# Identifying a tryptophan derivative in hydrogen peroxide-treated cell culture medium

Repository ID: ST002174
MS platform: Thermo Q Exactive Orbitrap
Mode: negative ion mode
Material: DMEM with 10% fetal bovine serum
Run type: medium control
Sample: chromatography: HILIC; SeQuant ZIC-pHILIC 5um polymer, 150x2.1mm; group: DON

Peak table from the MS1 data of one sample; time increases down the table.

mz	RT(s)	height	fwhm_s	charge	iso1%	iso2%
190.050	225	9.5e4	39	-	-	-
180.033	225	6.8e4	21	-	-	-
135.009	225	3.6e4	21	-	-	-
151.000	227	4.1e4	6	-	-	-
206.046	228	5.2e4	53	-	-	-
215.093	228	3.9e4	15	-	-	-
179.011	229	5.5e4	16	-	-	-
103.075	229	3.7e4	11	-	-	-
184.967	229	3.2e4	23	-	-	-
242.007	229	3.1e4	10	-	-	-
136.039	230	2.9e4	25	-	-	-
166.977	232	6.2e4	6	-	-	-
192.066	232	5.4e4	51	-	-	-
178.054	232	2.8e4	18	-	-	-
93.018	233	2.0e5	9	-	-	-
122.036	233	2.9e4	8	-	-	-
250.037	234	2.9e4	39	-	-	-
93.000	235	2.4e5	18	-	-	-
173.957	235	2.6e4	32	-	-	-
93.018	237	2.1e5	11	-	-	-
158.081	238	7.1e4	50	-	-	-
305.024	238	5.7e4	21	-	-	-
241.073	238	5.0e4	19	-	-	-
181.973	238	4.4e4	24	-	-	-
165.940	238	4.2e4	12	-	-	-
125.108	238	3.3e4	16	-	-	-
220.178	238	2.5e4	33	-	-	-
106.021	239	1.2e5	7	-	-	-
91.039	239	5.6e4	18	-	-	-
85.999	243	3.0e4	49	-	-	-
91.005	245	5.1e4	19	-	-	-
94.963	245	3.6e4	44	-	-	-
159.102	245	3.0e4	38	-	-	-
209.045	246	8.6e4	49	-	-	-
91.039	246	5.7e4	49	-	-	-
204.913	246	3.2e4	38	-	-	-
132.048	247	1.3e5	32	-	-	-
232.924	247	4.9e4	10	-	-	-
353.049	247	3.2e4	18	-	-	-
156.942	247	2.8e4	11	-	-	-
121.028	249	2.4e5	7	-	-	-
106.021	251	2.1e5	5	-	-	-
188.986	251	8.9e4	12	-	-	-
107.016	251	7.7e4	5	-	-	-
180.015	253	1.8e5	33	-	-	-
136.862	253	7.0e4	10	-	-	-
152.038	253	6.5e4	28	-	-	-
297.916	253	4.5e4	18	-	-	-
252.953	253	3.1e4	9	-	-	-
304.883	254	5.0e4	18	-	-	-
206.984	254	5.0e4	20	-	-	-
159.886	254	3.9e4	21	-	-	-
207.139	254	3.3e4	70	-	-	-
115.003	255	3.6e4	23	-	-	-
382.853	255	2.8e4	12	-	-	-
194.868	257	2.3e5	18	-	-	-
293.919	257	2.3e5	18	-	-	-
125.899	257	2.2e5	23	-	-	-
196.866	257	2.0e5	18	-	-	-
154.941	257	1.9e5	18	-	-	-
295.918	257	1.9e5	18	-	-	-
107.933	257	1.8e5	20	-	-	-
125.898	257	1.7e5	21	-	-	-
203.834	257	1.5e5	16	-	-	-
223.798	257	1.4e5	18	-	-	-
221.800	257	1.4e5	18	-	-	-
205.832	257	1.2e5	16	-	-	-
204.934	257	1.1e5	20	-	-	-
216.830	257	1.1e5	14	-	-	-
107.015	257	1.1e5	19	-	-	-
154.998	257	9.9e4	16	-	-	-
393.816	257	8.1e4	10	-	-	-
134.865	257	7.8e4	23	-	-	-
207.865	257	7.0e4	14	-	-	-
225.795	257	6.8e4	18	-	-	-
294.765	257	6.7e4	8	-	-	-
391.819	257	5.7e4	12	-	-	-
235.975	257	5.3e4	15	-	-	-
198.864	257	5.3e4	15	-	-	-
302.885	257	5.3e4	18	-	-	-
303.766	257	4.8e4	11	-	-	-
384.851	257	4.7e4	12	-	-	-
207.829	257	4.7e4	16	-	-	-
277.002	257	4.5e4	18	-	-	-
285.800	257	4.4e4	12	-	-	-
292.767	257	4.0e4	6	-	-	-
148.087	257	3.4e4	47	-	-	-
395.814	257	3.4e4	15	-	-	-
296.763	257	3.2e4	7	-	-	-
279.000	257	3.0e4	8	-	-	-
190.061	257	2.9e4	44	-	-	-
279.111	257	2.6e4	25	-	-	-
281.116	257	2.5e4	14	-	-	-
214.832	258	2.4e5	18	-	-	-
178.050	258	1.0e5	46	-	-	-
204.986	258	9.8e4	21	-	-	-
159.030	258	8.1e4	36	-	-	-
96.935	258	4.9e4	17	-	-	-
150.049	258	2.9e4	53	-	-	-
153.041	258	2.5e4	19	-	-	-
194.973	260	7.5e4	16	-	-	-
134.046	260	7.2e4	56	-	-	-
179.093	260	7.1e4	41	-	-	-
130.930	260	6.6e4	19	-	-	-
98.948	260	6.5e4	7	-	-	-
132.031	260	3.2e4	14	-	-	-
166.098	260	3.1e4	47	-	-	-
219.969	260	2.9e4	19	-	-	-
164.038	260	2.5e4	28	-	-	-
221.104	260	2.4e4	11	-	-	-
156.940	261	8.7e4	15	-	-	-
111.038	261	4.2e4	52	-	-	-
173.065	261	3.9e4	48	-	-	-
139.917	261	3.3e4	19	-	-	-
83.043	261	3.3e4	50	-	-	-
109.060	261	3.2e4	63	-	-	-
132.928	261	3.1e4	12	-	-	-
132.083	261	3.0e4	39	-	-	-
233.984	262	7.6e4	16	-	-	-
206.932	262	5.4e4	12	-	-	-
106.100	262	4.9e4	31	-	-	-
163.907	262	4.5e4	18	-	-	-
260.961	262	4.2e4	19	-	-	-
235.983	262	3.9e4	19	-	-	-
199.098	262	3.7e4	47	-	-	-
128.016	262	3.5e4	33	-	-	-
139.070	262	3.4e4	56	-	-	-
135.019	262	3.1e4	46	-	-	-
251.995	262	3.0e4	14	-	-	-
186.067	262	2.8e4	47	-	-	-
119.035	263	9.7e4	49	-	-	-
127.896	263	7.7e4	23	-	-	-
273.111	263	3.0e4	16	-	-	-
162.981	263	2.4e4	25	-	-	-
172.040	265	1.8e5	40	-	-	-
134.864	265	1.4e5	25	-	-	-
93.018	266	6.2e4	10	-	-	-
136.862	266	5.5e4	18	-	-	-
144.044	267	1.7e5	8	-	-	-
258.111	269	3.0e4	37	-	-	-
162.902	270	2.4e5	13	-	-	-
164.899	270	1.3e5	14	-	-	-
155.035	270	8.8e4	24	-	-	-
197.057	270	8.4e4	19	-	-	-
93.018	270	6.7e4	12	-	-	-
197.083	270	5.9e4	25	-	-	-
215.093	270	4.9e4	52	-	-	-
186.041	270	3.9e4	37	-	-	-
212.057	270	3.5e4	42	-	-	-
145.059	270	3.0e4	52	-	-	-
85.040	270	2.8e4	47	-	-	-
166.896	270	2.8e4	8	-	-	-
113.035	271	1.0e5	81	-	-	-
94.040	271	9.2e4	47	-	-	-
181.051	271	3.9e4	40	-	-	-
110.071	271	3.5e4	57	-	-	-
141.020	271	3.4e4	32	-	-	-
83.038	271	3.4e4	29	-	-	-
93.028	273	4.6e4	53	-	-	-
254.116	273	3.6e4	41	-	-	-
83.010	273	3.3e4	58	-	-	-
121.030	273	2.9e4	10	-	-	-
132.031	273	2.6e4	9	-	-	-
121.041	274	6.8e4	12	-	-	-
99.055	274	4.5e4	47	-	-	-
99.044	275	3.3e4	56	-	-	-
146.048	275	3.1e4	20	-	-	-
208.062	275	2.9e4	23	-	-	-
206.104	275	2.8e4	51	-	-	-
186.086	275	2.6e4	25	-	-	-
211.081	275	2.5e4	35	-	-	-
87.019	275	2.4e4	10	-	-	-
106.020	276	1.8e5	8	-	-	-
162.055	276	7.0e4	30	-	-	-
165.041	276	4.7e4	24	-	-	-
105.058	276	4.7e4	37	-	-	-
298.914	276	4.2e4	37	-	-	-
190.054	276	3.1e4	42	-	-	-
329.093	276	2.6e4	13	-	-	-
241.084	278	1.2e5	20	-	-	-
107.055	278	1.1e5	14	-	-	-
220.084	278	7.4e4	32	-	-	-
226.073	278	6.6e4	23	-	-	-
199.062	278	6.3e4	20	-	-	-
258.921	278	5.7e4	183	-	-	-
226.109	278	5.6e4	39	-	-	-
114.019	278	5.3e4	67	-	-	-
267.100	278	5.2e4	44	-	-	-
203.068	278	4.4e4	23	-	-	-
203.057	278	4.0e4	47	-	-	-
202.109	278	4.0e4	42	-	-	-
192.077	278	3.9e4	38	-	-	-
96.032	278	3.6e4	31	-	-	-
259.095	278	3.5e4	39	-	-	-
296.127	278	3.5e4	33	-	-	-
271.131	278	3.4e4	10	-	-	-
213.097	278	3.2e4	20	-	-	-
244.084	278	3.1e4	43	-	-	-
239.068	278	3.1e4	13	-	-	-
128.932	278	3.0e4	15	-	-	-
294.111	278	2.9e4	43	-	-	-
230.068	278	2.9e4	33	-	-	-
162.086	278	2.9e4	35	-	-	-
147.075	278	2.8e4	52	-	-	-
209.058	278	2.7e4	20	-	-	-
250.037	278	2.7e4	47	-	-	-
175.073	278	2.6e4	13	-	-	-
126.055	278	2.6e4	74	-	-	-
103.029	278	2.6e4	13	-	-	-
185.083	279	1.8e5	47	-	-	-
182.046	279	7.8e4	24	-	-	-
238.084	279	5.4e4	23	-	-	-
105.981	279	4.5e4	19	-	-	-
228.100	279	3.4e4	49	-	-	-
178.026	280	3.6e4	24	-	-	-
156.942	280	3.1e4	29	-	-	-
108.027	280	2.4e4	10	-	-	-
117.020	282	1.9e5	25	-	-	-
143.035	282	1.1e5	24	-	-	-
149.082	282	7.4e4	44	-	-	-
124.059	282	4.1e4	48	-	-	-
109.019	282	3.0e4	48	-	-	-
132.030	282	2.9e4	16	-	-	-
129.045	282	2.7e4	46	-	-	-
223.073	283	8.6e4	25	-	-	-
187.098	283	6.7e4	24	-	-	-
84.044	283	6.5e4	43	-	-	-
174.041	283	6.2e4	23	-	-	-
112.051	283	6.2e4	85	-	-	-
137.082	283	5.4e4	26	-	-	-
270.111	283	5.0e4	24	-	-	-
213.078	283	4.1e4	42	-	-	-
191.076	283	4.0e4	42	-	-	-
185.057	283	3.9e4	43	-	-	-
125.054	283	3.8e4	50	-	-	-
162.041	283	3.0e4	46	-	-	-
279.111	283	2.8e4	30	-	-	-
281.116	283	2.8e4	16	-	-	-
217.092	283	2.7e4	59	-	-	-
242.079	283	2.7e4	8	-	-	-
153.041	283	2.6e4	17	-	-	-
205.092	284	2.4e4	10	-	-	-
93.018	285	6.6e4	33	-	-	-
242.013	285	5.3e4	13	-	-	-
176.038	285	5.2e4	38	-	-	-
201.124	285	5.0e4	36	-	-	-
126.935	285	4.4e4	18	-	-	-
357.062	285	4.0e4	29	-	-	-
220.936	285	2.4e4	70	-	-	-
329.093	289	2.5e4	22	-	-	-
272.019	290	2.4e4	56	-	-	-
94.963	293	3.7e4	22	-	-	-
186.113	296	1.1e5	51	-	-	-
143.035	296	6.4e4	5	-	-	-
155.070	297	6.2e4	24	-	-	-
127.003	297	5.2e4	20	-	-	-
117.055	298	1.3e5	34	-	-	-
91.039	299	4.6e4	8	-	-	-
143.035	302	4.0e4	7	-	-	-
146.027	304	1.9e5	24	-	-	-
231.135	304	4.2e4	48	-	-	-
193.994	306	2.0e5	23	-	-	-
91.039	306	4.4e4	25	-	-	-
168.999	308	4.1e4	22	-	-	-
177.999	310	1.1e5	22	-	-	-
267.091	310	3.6e4	41	-	-	-
94.997	310	3.2e4	28	-	-	-
138.055	310	2.5e4	35	-	-	-
143.035	312	5.3e4	12	-	-	-
88.047	312	3.6e4	30	-	-	-
107.056	313	6.4e4	23	-	-	-
106.060	314	1.7e5	8	-	-	-
137.035	316	2.3e5	31	-	-	-
151.006	316	4.2e4	23	-	-	-
204.913	316	3.2e4	78	-	-	-
213.012	316	3.1e4	26	-	-	-
85.028	317	2.1e5	30	-	-	-
232.924	317	9.7e4	6	-	-	-
248.997	317	6.1e4	21	-	-	-
144.066	317	3.2e4	36	-	-	-
141.923	317	2.4e4	139	-	-	-
217.108	319	5.5e4	23	-	-	-
188.939	320	8.3e4	154	-	-	-
194.049	321	4.7e4	26	-	-	-
235.170	321	2.7e4	121	-	-	-
227.140	323	2.9e4	36	-	-	-
307.957	323	2.4e4	10	-	-	-
135.987	324	3.1e4	19	-	-	-
164.034	327	9.1e4	18	-	-	-
143.035	328	5.4e4	14	-	-	-
229.144	328	5.2e4	23	-	-	-
114.068	328	3.5e4	21	-	-	-
106.020	330	1.7e5	8	-	-	-
116.042	331	2.5e4	26	-	-	-
106.059	332	1.8e5	7	-	-	-
106.100	334	3.3e4	42	-	-	-
122.024	334	3.0e4	56	-	-	-
254.116	334	2.5e4	55	-	-	-
204.066	335	2.2e5	20	1	11	-
206.010	335	8.5e4	20	-	-	-
126.952	335	7.4e4	15	-	-	-
250.000	335	5.8e4	18	-	-	-
355.026	335	5.5e4	18	-	-	-
417.961	335	5.2e4	18	-	-	-
250.995	335	4.3e4	23	-	-	-
341.980	335	3.9e4	16	-	-	-
333.044	335	3.2e4	12	-	-	-
340.983	335	2.7e4	23	-	-	-
311.975	335	2.4e4	15	-	-	-
107.016	336	6.3e4	22	-	-	-
212.002	336	2.4e4	12	-	-	-
106.060	338	1.9e5	5	-	-	-
121.028	338	8.3e4	31	-	-	-
166.056	338	6.8e4	18	-	-	-
119.035	338	5.6e4	43	-	-	-
181.072	338	4.1e4	31	-	-	-
173.057	338	2.6e4	37	-	-	-
107.055	339	6.9e4	15	-	-	-
143.035	339	6.7e4	18	-	-	-
188.035	339	3.9e4	20	-	-	-
271.982	339	3.4e4	19	-	-	-
165.978	341	7.9e4	20	-	-	-
107.015	341	7.0e4	52	-	-	-
93.018	341	5.4e4	72	-	-	-
167.016	341	4.7e4	22	-	-	-
199.062	341	4.2e4	15	-	-	-
111.019	342	1.5e5	22	-	-	-
135.989	342	9.4e4	25	-	-	-
91.039	342	4.7e4	18	-	-	-
172.097	342	4.4e4	30	-	-	-
136.990	342	3.1e4	19	-	-	-
73.542	342	3.0e4	22	-	-	-
217.119	343	5.9e4	34	-	-	-
212.057	343	2.5e4	22	-	-	-
179.034	345	4.4e4	22	-	-	-
106.059	347	1.8e5	14	-	-	-
121.052	347	4.7e4	7	-	-	-
187.108	347	4.2e4	38	-	-	-
103.039	349	1.5e5	26	-	-	-
94.997	349	3.8e4	22	-	-	-
385.129	349	2.9e4	11	-	-	-
266.090	350	8.3e4	18	-	-	-
128.941	350	7.2e4	15	-	-	-
242.013	352	1.4e5	15	-	-	-
135.043	352	9.4e4	18	-	-	-
329.085	354	4.3e4	14	-	-	-
131.070	356	4.3e4	36	-	-	-
143.035	356	3.9e4	6	-	-	-
119.035	356	3.4e4	15	-	-	-
94.963	357	4.8e4	21	-	-	-
218.044	357	2.8e4	26	-	-	-
104.016	358	1.5e5	20	-	-	-
151.984	358	1.1e5	20	-	-	-
91.039	358	4.7e4	12	-	-	-
113.023	361	4.1e4	23	-	-	-
303.110	362	1.5e5	28	1	18	-
153.993	362	3.4e4	24	-	-	-
85.999	362	3.1e4	27	-	-	-
121.028	364	6.9e4	7	-	-	-
305.978	364	6.4e4	24	-	-	-
133.015	364	4.4e4	25	-	-	-
309.985	364	3.1e4	22	-	-	-
176.954	364	2.8e4	21	-	-	-
281.099	365	2.5e5	20	1	7	-
240.085	365	8.9e4	28	-	-	-
134.007	365	4.1e4	25	-	-	-
437.215	365	4.1e4	20	-	-	-
371.158	365	3.4e4	19	-	-	-
322.077	365	3.4e4	26	-	-	-
262.067	365	2.5e4	31	-	-	-
392.069	366	6.8e4	24	-	-	-
146.081	366	3.6e4	24	-	-	-
94.992	366	3.2e4	115	-	-	-
227.997	367	7.3e4	15	-	-	-
144.029	367	3.2e4	23	-	-	-
325.092	367	3.0e4	28	-	-	-
298.093	369	7.0e4	26	-	-	-
130.050	370	8.8e4	43	-	-	-
88.039	370	4.1e4	34	-	-	-
343.118	370	3.1e4	14	-	-	-
220.107	370	2.6e4	28	-	-	-
330.087	370	2.5e4	9	-	-	-
180.041	370	2.4e4	23	-	-	-
91.039	371	5.5e4	11	-	-	-
219.100	371	2.6e4	30	-	-	-
112.970	371	2.5e4	15	-	-	-
174.028	371	2.4e4	22	-	-	-
106.020	372	1.4e5	13	-	-	-
143.035	372	5.3e4	10	-	-	-
119.035	372	4.1e4	17	-	-	-
161.046	374	1.1e5	17	-	-	-
173.046	374	7.0e4	17	-	-	-
126.002	374	4.1e4	18	-	-	-
178.073	374	3.6e4	15	-	-	-
109.051	374	3.6e4	18	-	-	-
192.038	374	3.5e4	24	-	-	-
149.054	374	3.2e4	17	-	-	-
121.052	374	2.8e4	11	-	-	-
106.020	375	1.4e5	6	-	-	-
107.015	375	5.1e4	14	-	-	-
